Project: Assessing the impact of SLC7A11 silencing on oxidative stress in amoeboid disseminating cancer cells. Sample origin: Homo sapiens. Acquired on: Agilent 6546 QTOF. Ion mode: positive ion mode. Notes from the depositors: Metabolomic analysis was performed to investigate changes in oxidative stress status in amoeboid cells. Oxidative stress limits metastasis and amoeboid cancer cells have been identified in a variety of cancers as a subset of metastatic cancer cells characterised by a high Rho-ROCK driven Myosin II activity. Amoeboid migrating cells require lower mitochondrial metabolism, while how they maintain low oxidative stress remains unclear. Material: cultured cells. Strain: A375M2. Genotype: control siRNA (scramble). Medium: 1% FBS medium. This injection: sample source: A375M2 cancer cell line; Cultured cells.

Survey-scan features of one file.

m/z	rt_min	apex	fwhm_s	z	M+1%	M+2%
244.262	15.73	8.8e3	5	-	-	-
354.337	15.73	6.0e3	39	-	-	-
547.239	15.74	5.3e3	5	-	-	-
381.186	15.79	1.8e4	8	1	20	-
295.089	15.81	8.2e3	7	-	-	-
228.267	15.83	1.6e4	6	1	24	-
387.319	15.83	1.2e4	6	1	28	-
228.242	15.84	1.3e4	5	-	-	-
387.139	15.84	7.6e3	6	-	-	-
280.261	15.88	1.2e4	5	-	-	-
315.299	15.89	1.1e4	6	1	30	-
553.365	15.89	5.7e3	9	-	-	-
217.103	15.91	6.8e3	103	-	-	-
391.206	15.91	5.6e3	8	-	-	-
611.243	15.94	1.0e4	6	1	34	-
247.177	15.94	5.4e3	5	-	-	-
277.139	15.94	5.4e3	7	-	-	-
467.157	15.96	1.9e4	5	1	24	-
270.278	15.96	8.6e3	5	-	-	-
773.269	15.96	6.6e3	6	-	-	-
348.324	15.96	5.9e3	6	-	-	-
225.195	15.98	7.0e3	7	-	-	-
453.206	15.98	6.2e3	23	-	-	-
496.337	15.98	5.6e3	19	-	-	-
272.257	16.01	1.8e4	6	1	20	-
102.091	16.01	1.3e4	7	-	-	-
244.226	16.01	7.4e3	5	-	-	-
402.319	16.04	2.0e4	5	1	27	-
329.315	16.04	1.1e4	6	1	26	-
389.182	16.04	8.1e3	6	1	43	-
553.365	16.04	7.4e3	7	1	46	-
563.373	16.06	1.4e4	14	1	37	-
296.182	16.06	8.2e3	6	-	-	-
288.288	16.06	6.7e3	7	-	-	-
363.295	16.06	5.4e3	5	-	-	-
273.108	16.08	2.8e4	6	1	22	-
354.346	16.08	5.7e3	8	-	-	-
337.319	16.11	2.1e4	8	1	22	-
664.200	16.11	8.1e3	7	1	30	-
249.156	16.11	5.8e3	105	-	-	-
247.139	16.13	8.0e3	8	-	-	-
341.387	16.14	1.3e4	25	1	36	-
410.372	16.14	1.3e4	5	1	31	-
277.251	16.16	2.7e4	22	1	22	-
309.083	16.19	1.3e4	5	1	14	-
342.371	16.19	1.2e4	5	-	-	-
546.277	16.19	1.1e4	18	-	-	-
389.280	16.19	6.4e3	6	1	35	-
326.376	16.21	2.3e4	10	1	31	-
524.295	16.21	1.2e4	19	1	47	-
270.278	16.24	1.8e4	5	1	21	-
538.249	16.24	1.7e4	7	1	42	-
214.927	16.24	5.9e3	54	-	-	-
380.325	16.28	6.5e3	5	-	-	-
271.186	16.29	2.1e4	8	1	26	-
434.333	16.29	1.9e4	5	1	33	-
628.196	16.29	8.8e3	6	1	36	-
354.344	16.29	7.2e3	17	-	-	-
317.150	16.29	5.9e3	5	-	-	-
502.142	16.29	5.7e3	5	-	-	-
283.273	16.29	5.4e3	7	-	-	-
773.271	16.31	2.7e4	5	1	37	-
455.222	16.31	2.6e4	9	1	28	10
486.164	16.31	1.7e4	5	-	-	-
377.043	16.33	5.7e3	5	-	-	-
310.157	16.34	1.1e4	6	1	28	-
293.134	16.34	7.2e3	6	1	28	-
417.280	16.34	6.3e3	15	-	-	-
333.202	16.34	5.5e3	50	-	-	-
355.331	16.38	1.9e4	8	1	31	-
340.355	16.38	1.6e4	5	-	-	-
302.303	16.38	1.1e4	7	1	28	-
348.324	16.38	8.5e3	4	-	-	-
316.319	16.38	6.5e3	9	-	-	-
329.315	16.39	7.4e3	5	1	29	-
390.307	16.41	1.6e4	6	1	24	-
338.127	16.41	1.0e4	7	-	-	-
351.298	16.41	9.7e3	6	-	-	-
369.344	16.41	9.0e3	7	1	33	-
228.267	16.41	6.6e3	5	-	-	-
113.059	16.41	6.0e3	8	-	-	-
339.152	16.43	2.8e4	6	1	31	-
262.142	16.43	1.1e4	6	-	-	-
313.319	16.43	8.1e3	10	-	-	-
346.308	16.43	6.8e3	5	-	-	-
333.136	16.43	6.2e3	7	-	-	-
544.334	16.44	2.3e4	28	1	32	-
277.178	16.44	2.1e4	7	1	32	-
342.371	16.44	1.5e4	5	-	-	-
258.277	16.44	5.6e3	6	-	-	-
531.080	16.44	5.5e3	5	-	-	-
107.085	16.46	7.9e3	7	-	-	-
305.155	16.48	6.3e3	155	-	-	-
244.262	16.48	6.2e3	6	-	-	-
648.224	16.49	6.3e3	5	1	38	-
372.363	16.49	5.6e3	52	-	-	-
415.405	16.51	5.5e3	88	-	-	-
301.254	16.53	1.2e4	6	-	-	-
409.144	16.53	9.6e3	13	1	26	-
337.137	16.53	7.4e3	7	-	-	-
272.293	16.54	7.8e3	5	-	-	-
628.196	16.54	6.0e3	5	-	-	-
538.395	16.58	2.1e4	51	-	-	-
316.320	16.58	6.0e3	6	-	-	-
282.277	16.59	6.2e3	5	-	-	-
419.238	16.61	1.0e4	6	-	-	-
773.272	16.61	6.8e3	7	-	-	-
435.212	16.61	5.5e3	6	-	-	-
504.374	16.63	1.2e4	14	1	33	-
437.191	16.63	7.1e3	5	-	-	-
342.371	16.64	2.1e4	5	1	30	-
169.121	16.64	9.2e3	7	-	-	-
104.106	16.66	1.1e4	27	-	-	-
489.300	16.66	1.1e4	12	1	32	-
229.142	16.66	7.8e3	12	-	-	-
109.100	16.66	6.8e3	11	-	-	-
342.299	16.66	5.9e3	5	-	-	-
197.116	16.68	5.8e3	7	-	-	-
337.160	16.68	5.5e3	6	-	-	-
769.299	16.69	1.1e4	8	1	47	15
202.923	16.69	1.0e4	205	-	-	-
447.124	16.71	1.0e4	6	-	-	-
268.273	16.71	6.2e3	5	-	-	-
270.278	16.73	2.1e4	7	1	17	-
114.091	16.73	1.1e4	5	-	-	-
429.077	16.73	7.1e3	6	-	-	-
226.252	16.73	6.4e3	6	-	-	-
898.316	16.73	5.9e3	8	1	45	-
367.329	16.73	5.4e3	17	-	-	-
299.181	16.74	9.6e3	7	-	-	-
388.092	16.74	5.9e3	6	-	-	-
348.324	16.76	7.5e3	5	-	-	-
335.217	16.76	6.1e3	23	-	-	-
516.283	16.78	7.9e3	20	-	-	-
519.254	16.79	1.6e4	6	1	25	-
554.368	16.79	5.8e3	16	-	-	-
475.324	16.79	5.6e3	12	-	-	-
149.022	16.81	1.0e4	8	-	-	-
569.360	16.81	9.1e3	35	1	43	-
245.077	16.81	9.0e3	6	-	-	-
341.358	16.81	8.0e3	13	-	-	-
619.196	16.81	7.2e3	6	1	38	-
464.381	16.81	6.2e3	13	-	-	-
539.394	16.81	6.1e3	43	-	-	-
319.186	16.81	5.8e3	6	-	-	-
369.345	16.83	1.9e4	5	1	26	-
348.988	16.83	7.6e3	7	-	-	-
300.288	16.83	7.5e3	5	-	-	-
445.181	16.83	7.4e3	12	1	37	-
383.182	16.83	6.0e3	5	-	-	-
346.309	16.83	5.9e3	6	-	-	-
419.157	16.84	2.3e4	5	1	29	-
282.278	16.84	1.9e4	5	1	29	-
350.985	16.84	6.8e3	6	-	-	-
395.161	16.84	5.7e3	5	-	-	-
272.293	16.84	5.4e3	8	-	-	-
515.280	16.86	2.0e4	24	-	-	-
228.267	16.86	1.2e4	10	1	22	-
643.340	16.86	9.5e3	4	-	-	-
349.137	16.86	9.0e3	6	-	-	-
191.105	16.86	5.6e3	6	-	-	-
524.368	16.88	2.2e4	50	-	-	-
293.173	16.88	7.4e3	7	-	-	-
293.068	16.88	7.2e3	6	-	-	-
531.109	16.88	5.9e3	5	-	-	-
232.111	16.89	1.5e4	6	1	21	-
339.807	16.89	8.1e3	5	-	-	-
339.769	16.89	7.6e3	10	3	57	-
340.010	16.89	7.5e3	9	-	-	-
671.491	16.89	7.3e3	7	-	-	-
339.825	16.89	7.3e3	9	-	-	-
339.986	16.89	6.0e3	8	-	-	-
339.704	16.89	5.8e3	4	-	-	-
339.643	16.91	1.7e4	9	-	-	-
339.665	16.91	1.2e4	10	1	35	-
339.872	16.91	9.5e3	7	1	34	-
339.732	16.91	9.5e3	7	-	-	-
339.851	16.91	7.7e3	9	-	-	-
339.893	16.91	7.0e3	10	-	-	-
340.627	16.91	6.9e3	8	-	-	-
339.899	16.91	6.8e3	10	-	-	-
339.716	16.91	6.6e3	7	-	-	-
339.816	16.91	6.4e3	8	-	-	-
713.640	16.93	2.0e4	6	1	46	41
339.576	16.93	1.9e4	10	1	37	-
342.371	16.93	1.9e4	6	1	27	-
310.309	16.93	1.2e4	9	-	-	-
224.236	16.93	1.0e4	8	-	-	-
339.784	16.93	8.6e3	10	3	56	-
339.803	16.93	7.6e3	8	3	102	-
126.091	16.93	7.3e3	8	-	-	-
340.031	16.93	6.3e3	8	-	-	-
339.991	16.93	5.4e3	10	-	-	-
340.691	16.93	5.4e3	6	-	-	-
341.437	16.94	2.1e4	6	-	-	-
290.283	16.94	1.9e4	9	1	27	-
339.622	16.94	1.8e4	9	2	47	-
361.317	16.94	1.7e4	7	1	33	-
256.262	16.94	1.5e4	10	1	24	-
339.599	16.94	1.4e4	10	1	36	-
268.298	16.94	1.1e4	9	1	18	-
252.267	16.94	9.8e3	8	-	-	-
339.964	16.94	8.9e3	8	-	-	-
340.150	16.94	8.5e3	6	2	70	-
339.942	16.94	8.3e3	8	-	-	-
547.353	16.94	8.0e3	40	-	-	-
339.710	16.94	7.1e3	8	-	-	-
110.096	16.94	6.8e3	7	-	-	-
340.039	16.94	6.7e3	11	-	-	-
240.267	16.94	5.9e3	8	-	-	-
714.586	16.94	5.6e3	4	-	-	-
621.412	16.94	5.5e3	20	-	-	-
339.919	16.96	1.1e4	8	1	33	-
339.687	16.96	1.1e4	9	-	-	-
127.122	16.96	7.4e3	7	-	-	-
339.863	16.96	5.9e3	9	-	-	-
339.763	16.98	6.1e3	5	-	-	-
369.186	16.99	1.3e4	7	1	25	-
264.897	17.01	9.6e3	244	-	-	-
209.152	17.01	6.6e3	6	-	-	-
466.398	17.03	2.2e4	5	1	40	-
546.350	17.03	1.7e4	49	-	-	-
519.172	17.03	9.1e3	4	-	-	-
525.371	17.03	7.8e3	45	-	-	-
403.197	17.03	6.8e3	8	-	-	-
231.135	17.03	5.8e3	8	-	-	-
298.309	17.04	1.0e4	4	-	-	-
277.176	17.04	9.5e3	7	-	-	-
343.330	17.04	6.7e3	6	-	-	-
449.146	17.06	2.1e4	6	1	28	-
365.312	17.06	1.2e4	6	1	34	-
371.325	17.06	1.2e4	7	1	29	-
490.359	17.06	1.1e4	5	1	44	-
316.319	17.06	9.5e3	5	-	-	-
429.180	17.06	8.4e3	6	1	34	-
587.300	17.06	7.9e3	24	1	49	-
393.306	17.06	7.4e3	7	-	-	-
511.248	17.06	6.7e3	8	-	-	-
468.376	17.06	6.2e3	5	-	-	-
372.309	17.08	8.5e3	5	-	-	-
309.090	17.09	6.2e3	6	-	-	-
338.261	17.09	5.8e3	6	-	-	-
515.354	17.11	6.9e3	9	-	-	-
493.372	17.11	5.7e3	9	-	-	-
513.264	17.13	1.1e4	14	1	32	-
416.350	17.13	7.1e3	6	-	-	-
898.319	17.14	5.5e3	13	-	-	-
258.278	17.16	2.6e4	6	1	13	-
456.196	17.16	9.5e3	11	1	24	-
380.254	17.16	8.3e3	6	-	-	-
402.236	17.16	5.7e3	7	-	-	-
570.363	17.16	5.6e3	27	-	-	-
415.405	17.16	5.5e3	53	-	-	-
319.056	17.18	2.1e4	9	-	-	-
265.178	17.23	8.4e3	7	-	-	-
423.196	17.23	6.2e3	6	-	-	-
507.196	17.24	1.3e4	7	1	28	-
315.155	17.24	1.1e4	9	-	-	-
551.178	17.24	6.4e3	5	-	-	-
261.144	17.24	5.9e3	8	-	-	-
351.193	17.24	5.5e3	5	-	-	-
426.367	17.26	2.5e4	8	1	31	-
256.299	17.26	1.3e4	5	1	19	-
448.349	17.26	6.5e3	8	-	-	-
467.191	17.26	5.6e3	7	-	-	-
412.351	17.28	1.2e4	5	-	-	-
432.236	17.28	6.1e3	6	-	-	-
474.257	17.29	2.4e4	6	1	36	-
460.267	17.29	1.1e4	7	1	39	-
119.085	17.29	8.8e3	6	-	-	-
443.332	17.29	6.1e3	55	-	-	-
285.106	17.31	8.3e3	7	-	-	-
225.147	17.31	8.0e3	30	-	-	-
293.293	17.31	7.0e3	5	-	-	-
391.327	17.34	1.0e4	5	1	35	-
339.299	17.34	8.7e3	4	-	-	-
305.170	17.36	1.0e4	9	-	-	-
434.333	17.38	2.7e4	5	1	33	-
327.176	17.39	8.3e3	7	-	-	-
105.953	17.39	7.7e3	93	-	-	-
329.134	17.41	2.6e4	5	1	14	-
475.322	17.41	1.3e4	22	-	-	-
409.341	17.43	1.6e4	5	-	-	-
103.955	17.43	1.5e4	228	-	-	-
251.125	17.43	8.1e3	8	-	-	-
113.059	17.44	2.4e4	7	-	-	-
256.299	17.44	1.3e4	6	-	-	-
539.402	17.44	7.3e3	7	-	-	-
433.340	17.46	1.9e4	5	1	29	-
393.150	17.46	1.3e4	6	1	29	-
467.185	17.46	5.5e3	9	-	-	-
455.321	17.46	5.5e3	5	-	-	-
195.100	17.48	1.8e4	6	1	15	-
339.152	17.48	1.3e4	6	1	24	-
191.105	17.48	5.6e3	9	-	-	-
339.119	17.49	2.6e4	6	1	20	10
167.106	17.49	1.8e4	6	-	-	-
105.069	17.49	7.8e3	6	-	-	-
329.228	17.49	7.2e3	10	-	-	-
104.106	17.51	1.6e4	27	-	-	-
359.144	17.51	1.6e4	6	1	30	-
448.215	17.51	6.7e3	6	-	-	-
468.306	17.53	1.8e4	7	1	31	-
490.288	17.53	1.7e4	7	1	34	-
529.354	17.53	1.2e4	11	1	54	-
256.262	17.53	1.0e4	39	-	-	-
191.142	17.53	8.6e3	8	-	-	-
547.343	17.53	6.2e3	19	-	-	-
271.078	17.54	6.5e3	5	-	-	-
242.915	17.56	1.2e4	295	-	-	-
337.320	17.56	9.4e3	5	-	-	-
325.095	17.56	6.8e3	6	-	-	-
482.359	17.58	9.8e3	26	1	33	-
963.499	17.58	8.6e3	6	1	56	-
194.117	17.59	1.6e4	6	1	20	-
504.340	17.59	9.8e3	32	-	-	-
351.176	17.59	9.6e3	7	-	-	-
343.150	17.61	1.1e4	8	1	32	-
335.218	17.61	1.0e4	18	-	-	-
354.355	17.61	6.0e3	8	-	-	-
546.277	17.61	5.6e3	18	1	43	-
279.191	17.61	5.3e3	16	-	-	-
919.474	17.63	2.6e4	6	1	52	17
305.282	17.63	1.0e4	36	-	-	-
495.217	17.63	6.3e3	5	-	-	-
268.090	17.64	6.8e3	6	-	-	-
285.093	17.66	2.8e4	6	1	19	-
307.075	17.66	2.3e4	6	1	23	-
449.147	17.66	1.8e4	5	1	34	-
647.388	17.68	8.6e3	7	1	42	-
427.169	17.68	8.6e3	16	-	-	-
367.171	17.68	8.1e3	6	-	-	-
391.329	17.68	6.4e3	8	-	-	-
415.119	17.68	5.5e3	4	-	-	-
377.165	17.69	2.8e4	6	1	37	9
318.314	17.69	1.9e4	5	-	-	-
357.189	17.69	9.9e3	13	1	23	-
789.422	17.69	9.3e3	6	1	60	-
330.335	17.69	7.5e3	6	-	-	-
406.242	17.69	5.6e3	17	-	-	-
281.294	17.71	1.6e4	6	-	-	-
286.879	17.71	6.9e3	144	-	-	-
227.126	17.73	1.3e4	6	-	-	-
371.145	17.73	1.0e4	12	-	-	-
280.299	17.73	8.0e3	6	-	-	-
317.171	17.73	6.6e3	7	-	-	-
121.064	17.74	1.4e4	6	-	-	-
149.059	17.74	1.3e4	6	-	-	-
623.313	17.74	1.3e4	51	-	-	-
388.388	17.74	5.8e3	7	-	-	-
179.142	17.74	5.8e3	8	-	-	-
314.283	17.74	5.7e3	6	-	-	-
516.303	17.74	5.4e3	7	-	-	-
307.223	17.76	1.0e4	11	1	31	-
249.108	17.78	2.8e4	6	1	15	-
451.192	17.78	1.7e4	5	1	21	-
299.101	17.78	1.2e4	6	-	-	-
423.196	17.79	2.1e4	5	1	22	-
357.165	17.79	7.4e3	6	-	-	-
342.371	17.81	1.6e4	5	1	21	-
534.252	17.81	1.1e4	6	1	33	-
310.233	17.83	1.8e4	6	1	21	-
288.252	17.83	7.6e3	5	-	-	-
310.200	17.83	6.1e3	7	-	-	-
265.178	17.83	5.3e3	12	-	-	-
660.371	17.84	6.1e3	5	-	-	-
407.166	17.86	2.3e4	6	1	29	-
255.121	17.86	1.5e4	14	-	-	-
682.351	17.86	7.6e3	5	-	-	-
417.279	17.86	6.6e3	6	-	-	-
285.202	17.88	1.2e4	9	-	-	-
373.254	17.89	1.0e4	6	1	29	-
363.140	17.91	1.1e4	7	-	-	-
329.228	17.91	9.8e3	8	1	30	-
645.296	17.94	1.0e4	53	-	-	-
583.270	17.94	7.1e3	8	1	55	-
337.233	17.98	1.5e4	8	1	30	-
493.164	17.99	8.7e3	5	1	35	-
507.217	18.01	1.7e4	10	1	32	-
457.152	18.01	1.4e4	7	1	38	-
273.108	18.01	7.5e3	8	-	-	-
493.245	18.01	5.6e3	6	-	-	-
435.355	18.01	5.5e3	6	-	-	-
963.499	18.03	2.0e4	6	1	62	24
397.139	18.03	7.9e3	6	-	-	-
349.196	18.03	6.1e3	10	-	-	-
435.170	18.03	5.6e3	5	-	-	-
528.268	18.04	1.1e4	5	-	-	-
300.288	18.04	1.1e4	9	-	-	-
550.251	18.04	9.4e3	7	-	-	-
787.603	18.04	5.3e3	17	-	-	-
249.181	18.06	1.3e4	7	-	-	-
425.284	18.06	7.6e3	8	1	34	-
393.207	18.06	6.3e3	145	-	-	-
539.243	18.08	2.1e4	8	1	33	-
381.259	18.08	1.9e4	8	1	25	-
385.341	18.08	9.2e3	6	1	34	-
935.447	18.08	7.8e3	4	-	-	-
914.518	18.08	6.3e3	5	-	-	-
515.410	18.08	5.6e3	21	-	-	-
